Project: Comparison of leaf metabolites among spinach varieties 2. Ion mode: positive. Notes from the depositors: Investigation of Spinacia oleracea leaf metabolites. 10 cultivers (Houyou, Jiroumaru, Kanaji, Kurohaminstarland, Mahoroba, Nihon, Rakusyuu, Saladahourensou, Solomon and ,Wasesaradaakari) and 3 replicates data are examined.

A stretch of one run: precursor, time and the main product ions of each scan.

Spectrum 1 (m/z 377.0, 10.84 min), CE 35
309.0 100
308.0 33

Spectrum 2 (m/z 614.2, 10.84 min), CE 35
596.5 100
567.1 40
549.9 39
450.3 23
590.8 18
456.3 17
605.5 16
485.0 15
458.2 15
399.7 14
398.2 14
591.6 14
400.3 13
196.2 13
437.3 10
579.6 9
237.8 9
597.3 8
540.5 8
451.3 8
244.9 8
452.5 7

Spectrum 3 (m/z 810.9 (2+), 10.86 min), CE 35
736.6 100
680.1 58
1164.5 19
666.1 12
1065.5 12
787.8 12
722.3 12
737.4 11
793.2 10
788.6 9
1165.5 8
681.0 7
1221.5 7
801.7 6
794.2 5
727.6 5
994.4 5
1222.3 5
1066.4 4
456.2 4
308.3 3
723.0 3

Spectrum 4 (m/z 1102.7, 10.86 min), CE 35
665.3 100
666.3 84
1084.6 41
1044.4 28
647.3 27
648.3 25
485.3 22
486.3 14
1083.6 12
892.4 10
339.2 10
893.4 9
1043.4 8
607.4 8
487.3 7
971.4 7
608.4 6
891.5 6
989.3 6
598.5 6
504.4 6
514.3 4

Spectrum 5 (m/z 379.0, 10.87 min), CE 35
311.0 100
310.1 40

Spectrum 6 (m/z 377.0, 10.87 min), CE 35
309.0 100
308.0 29

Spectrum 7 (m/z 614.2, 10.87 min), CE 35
596.5 100
566.8 73
452.3 41
451.4 40
587.3 39
530.8 30
396.3 29
401.4 26
589.2 26
422.0 25
457.5 25
400.4 22
456.2 21
450.5 20
581.9 19
415.6 18
567.6 17
597.6 16
399.5 14
539.1 14
351.3 13
354.8 13

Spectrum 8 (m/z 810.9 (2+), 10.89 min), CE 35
736.6 100
680.2 55
788.1 20
1164.6 18
722.6 14
793.3 9
1065.5 8
737.5 7
1221.6 7
1165.6 7
665.9 7
666.6 7
794.1 6
727.7 5
1222.5 5
994.4 4
801.6 3
1066.6 3
789.0 3
456.3 2
995.5 2

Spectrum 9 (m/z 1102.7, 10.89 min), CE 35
666.2 100
665.3 100
1084.7 46
648.4 34
1044.4 29
647.3 26
486.3 18
485.3 18
607.3 14
1083.8 13
989.5 11
892.4 10
893.4 9
1043.4 8
971.5 8
339.3 8
608.5 8
504.2 7
487.3 7
632.4 6
598.7 6
536.2 4

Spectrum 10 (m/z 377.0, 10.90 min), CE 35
309.0 100
308.1 43

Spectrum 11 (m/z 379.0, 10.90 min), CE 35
311.0 100
310.1 39

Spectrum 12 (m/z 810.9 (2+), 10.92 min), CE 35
736.6 100
680.0 59
788.1 23
1164.5 17
666.1 15
737.4 14
1165.6 10
722.7 9
1065.6 8
793.3 7
680.9 6
994.5 6
1221.6 5
801.8 5
727.8 4
1222.5 4
667.0 3
723.4 3
794.1 3
1066.6 3
308.3 2
789.1 2

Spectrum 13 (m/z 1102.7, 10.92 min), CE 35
666.4 100
665.3 98
648.3 38
1044.5 36
1084.6 36
486.4 28
647.3 26
485.3 22
608.4 12
607.3 8
892.4 8
971.4 8
893.3 7
536.3 7
339.2 6
357.4 6
989.5 5
860.3 5
1084.0 5
970.7 4
746.0 4
1043.4 4

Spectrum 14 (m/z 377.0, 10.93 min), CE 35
308.9 100
308.0 33

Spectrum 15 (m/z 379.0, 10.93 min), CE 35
311.0 100
310.0 29

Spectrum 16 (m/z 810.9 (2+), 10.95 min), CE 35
736.4 100
680.1 87
737.0 75
788.1 36
1164.6 27
722.6 22
666.1 17
1065.5 14
1165.5 14
1221.5 8
1066.4 7
680.9 7
727.8 7
793.8 6
793.1 6
788.9 6
994.4 5
801.8 5
538.3 5
308.3 4
1222.8 3
713.7 3

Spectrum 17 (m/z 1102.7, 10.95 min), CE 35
666.2 100
665.2 87
1084.7 36
1044.6 26
648.3 23
485.3 21
647.3 19
486.3 18
892.5 9
893.4 9
1043.4 9
971.4 8
339.2 7
989.6 6
608.2 6
487.3 6
607.4 5
1083.7 4
891.5 4
1074.7 4
633.4 4
876.6 4

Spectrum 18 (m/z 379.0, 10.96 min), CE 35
311.0 100
310.0 30

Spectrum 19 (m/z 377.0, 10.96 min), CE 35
309.0 100
308.0 32

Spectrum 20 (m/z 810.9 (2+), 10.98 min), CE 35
736.6 100
679.9 40
788.1 26
680.5 26
1164.5 17
666.1 13
722.7 13
1165.5 12
737.4 10
793.6 10
1221.6 9
1065.5 8
1222.6 6
727.8 5
801.6 5
994.5 5
1066.4 4
1166.5 3
308.3 3
789.1 3
667.1 2
995.5 2

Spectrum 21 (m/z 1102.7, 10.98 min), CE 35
666.3 100
665.3 79
1084.7 47
648.4 32
647.3 26
1044.5 23
486.3 17
608.4 15
1043.8 13
485.3 13
892.5 11
607.4 9
893.3 8
971.5 8
339.1 6
1074.3 6
487.3 6
746.4 5
1084.0 5
835.4 5
989.1 4
391.5 4

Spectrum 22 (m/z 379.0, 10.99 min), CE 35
311.0 100
310.0 37

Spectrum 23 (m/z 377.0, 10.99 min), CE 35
309.0 100
308.0 33

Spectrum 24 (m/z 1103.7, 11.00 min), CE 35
666.4 100
667.4 73
1085.8 62
648.5 27
665.4 25
649.4 22
485.2 18
1045.5 17
893.5 17
487.4 12
647.3 11
486.4 10
599.4 8
747.1 7
609.1 7
392.2 7
894.4 6
340.2 5
778.2 5
440.3 5
515.3 5
746.3 4

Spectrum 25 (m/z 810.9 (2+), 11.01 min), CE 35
736.6 100
680.1 49
788.2 19
1164.5 16
737.4 10
793.2 10
1165.6 10
722.4 10
1065.6 7
665.8 7
727.8 7
681.0 7
666.6 7
1221.6 6
723.1 5
994.5 5
801.8 4
1222.6 4
794.2 3
308.3 3
1066.5 3

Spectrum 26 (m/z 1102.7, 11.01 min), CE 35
666.3 100
665.3 86
1084.6 52
1044.4 27
648.4 26
486.3 24
647.3 21
485.2 19
892.3 11
608.3 10
487.3 9
339.1 8
893.3 7
971.6 7
1074.6 6
607.4 6
989.6 5
1083.9 5
633.5 5
874.7 5
505.4 5
860.4 4

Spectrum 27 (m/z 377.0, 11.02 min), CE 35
309.1 100
308.0 38

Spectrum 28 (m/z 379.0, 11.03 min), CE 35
311.0 100
310.0 32

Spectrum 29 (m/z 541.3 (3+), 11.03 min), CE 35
736.7 100
737.5 16
491.4 16
509.8 11
525.9 7
680.3 7
498.1 4
482.3 3

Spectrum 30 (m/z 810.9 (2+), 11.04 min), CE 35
736.6 100
680.1 51
788.1 17
1164.5 16
737.4 16
722.7 11
666.1 11
1165.5 9
1065.5 8
793.2 8
1221.6 6
727.7 5
1066.5 4
1222.7 3
994.5 3
789.0 3
439.2 2
801.7 2
794.0 2
995.6 2

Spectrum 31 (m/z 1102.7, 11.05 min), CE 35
665.3 100
666.3 95
1084.6 45
647.2 30
648.3 27
1044.4 24
486.4 23
485.3 22
1043.5 15
892.4 13
893.4 12
1083.5 11
607.3 10
971.5 10
339.2 10
608.3 6
599.3 6
891.4 5
745.4 5
989.5 4
391.3 4
514.2 4

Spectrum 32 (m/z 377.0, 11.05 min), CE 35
309.0 100
308.0 30

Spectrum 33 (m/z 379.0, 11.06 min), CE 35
311.0 100
310.1 29

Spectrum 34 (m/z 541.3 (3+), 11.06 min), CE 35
736.8 100
737.5 35
491.6 21
510.0 14
526.0 8
680.5 6
497.9 3
738.6 3
482.4 2
509.2 2

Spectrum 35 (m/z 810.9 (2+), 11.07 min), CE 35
736.6 100
680.5 31
679.8 28
788.1 19
1164.5 17
722.7 15
737.4 13
666.1 13
1165.5 9
1221.6 7
801.7 6
793.6 6
1065.6 6
1222.6 4
1066.4 4
727.6 3
994.5 3
308.3 3
671.3 3
792.7 2
1166.5 2
995.5 2

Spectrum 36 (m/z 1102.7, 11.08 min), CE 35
666.4 100
665.3 81
1084.6 47
648.4 30
486.3 24
1044.4 20
647.3 18
485.3 16
607.3 12
892.3 11
971.6 11
608.4 9
893.2 8
339.2 8
504.3 6
487.4 5
505.4 5
536.4 5
391.3 4
891.2 4
989.5 4
633.3 4

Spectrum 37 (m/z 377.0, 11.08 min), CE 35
309.0 100
308.0 28

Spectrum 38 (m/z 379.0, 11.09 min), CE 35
311.0 100
310.0 32

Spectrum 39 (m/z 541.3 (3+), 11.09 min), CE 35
736.9 100
491.6 13
525.9 9
509.9 6
680.2 3
498.0 3
405.1 2

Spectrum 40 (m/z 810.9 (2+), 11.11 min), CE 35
736.6 100
680.1 49
1164.5 20
666.0 18
788.5 14
787.8 13
737.5 12
1065.5 9
723.1 8
1165.5 8
793.1 7
722.3 6
1221.5 6
680.9 6
794.1 4
801.6 4
727.8 4
1066.5 4
994.5 4
308.1 4
1222.6 3
439.3 2

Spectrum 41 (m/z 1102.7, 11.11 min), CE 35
666.3 100
665.3 65
1084.6 37
648.4 28
647.2 22
486.5 15
1044.6 14
485.4 11
607.3 10
1043.9 7
339.3 7
892.6 7
487.3 6
1083.7 6
608.3 6
989.5 6
971.7 5
891.5 5
893.5 5
1074.5 5
834.4 4
633.4 3

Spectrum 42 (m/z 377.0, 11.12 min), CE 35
309.0 100
308.1 37

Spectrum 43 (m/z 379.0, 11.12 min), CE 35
311.0 100
310.0 29

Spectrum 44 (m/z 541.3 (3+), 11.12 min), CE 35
736.8 100
737.5 52
491.6 12
680.3 11
510.2 11
498.3 6
525.9 5
681.1 4
482.6 4
499.1 3
626.4 3

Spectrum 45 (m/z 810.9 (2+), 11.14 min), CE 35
736.6 100
680.1 51
1164.5 18
722.6 14
788.6 11
787.9 11
1165.5 10
737.5 9
1065.5 8
665.8 7
793.2 6
666.5 6
794.0 6
1221.6 6
1066.5 5
727.8 5
994.4 5
680.9 4
801.8 4
1222.6 3
1166.7 3
780.3 2

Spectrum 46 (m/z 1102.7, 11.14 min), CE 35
666.2 100
665.2 60
1084.7 40
1044.6 27
648.4 26
647.3 23
486.3 19
485.4 18
893.4 12
607.4 9
989.5 8
891.9 7
487.2 6
340.3 6
1043.8 6
608.4 6
1083.8 6
971.6 6
892.6 5
504.2 5
339.2 5
1074.6 5

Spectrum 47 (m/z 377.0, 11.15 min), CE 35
309.0 100
308.0 32

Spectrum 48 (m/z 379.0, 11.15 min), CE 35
311.0 100
310.0 28

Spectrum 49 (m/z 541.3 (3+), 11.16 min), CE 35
736.9 100
491.6 14
525.7 9
510.0 8
680.3 3
497.5 3
583.2 2
498.3 2

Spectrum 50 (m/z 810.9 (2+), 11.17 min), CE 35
736.6 100
680.2 49
788.1 18
1164.5 15
666.1 13
722.7 11
737.4 10
1165.6 8
1221.5 6
794.0 6
1065.6 5
801.8 5
994.4 5
1066.5 4
1222.6 4
789.0 4
727.7 4
792.7 3
793.4 3
728.6 3
667.0 3
682.0 2

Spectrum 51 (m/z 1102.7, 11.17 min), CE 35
666.3 100
665.3 97
1084.7 43
648.4 28
647.4 27
1044.5 26
486.4 21
485.3 19
892.4 16
1084.0 15
607.4 10
339.3 8
893.3 8
504.4 7
1043.6 7
989.5 7
971.4 7
746.4 6
1074.6 6
891.4 6
608.3 6
599.4 5

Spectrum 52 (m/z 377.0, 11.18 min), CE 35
309.0 100
308.0 30

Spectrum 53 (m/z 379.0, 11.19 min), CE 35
311.0 100
310.0 32

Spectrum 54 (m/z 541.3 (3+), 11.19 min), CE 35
737.0 100
736.4 25
491.7 19
509.9 14
498.2 6
680.4 6
526.1 4
583.3 4
626.4 2
405.0 2

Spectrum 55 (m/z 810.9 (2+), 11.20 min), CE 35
736.4 100
737.0 81
680.0 80
788.1 35
722.7 31
1164.5 30
1165.5 17
680.9 15
1065.5 13
665.9 13
793.7 12
801.7 10
1221.5 9
727.8 8
1222.6 8
666.6 6
1066.6 6
456.3 5
793.0 5
994.6 4
788.9 4
509.4 4

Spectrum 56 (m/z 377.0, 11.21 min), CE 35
309.0 100
308.1 41

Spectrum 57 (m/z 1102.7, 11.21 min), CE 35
666.3 100
665.3 86
648.4 31
1084.8 28
1044.5 26
486.3 24
647.3 21
485.3 18
608.5 13
1084.1 12
892.2 12
339.2 12
607.4 8
1043.5 6
893.5 6
835.6 6
875.4 5
487.1 5
989.5 5
357.0 4
599.6 4
834.5 4

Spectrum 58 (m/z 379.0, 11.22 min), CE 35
311.0 100
310.0 28

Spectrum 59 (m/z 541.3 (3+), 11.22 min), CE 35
737.0 100
510.0 11
680.3 6
525.8 6
491.7 6
498.0 4
583.5 2

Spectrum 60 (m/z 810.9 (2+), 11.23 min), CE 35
736.3 100
737.0 83
680.0 80
788.1 34
1164.6 30
666.1 24
722.6 20
1165.6 15
1065.5 13
1221.5 12
727.7 11
680.9 11
793.7 10
994.4 8
792.9 7
1066.5 6
801.8 6
308.2 5
1222.5 4
789.0 4
723.4 3
439.2 3
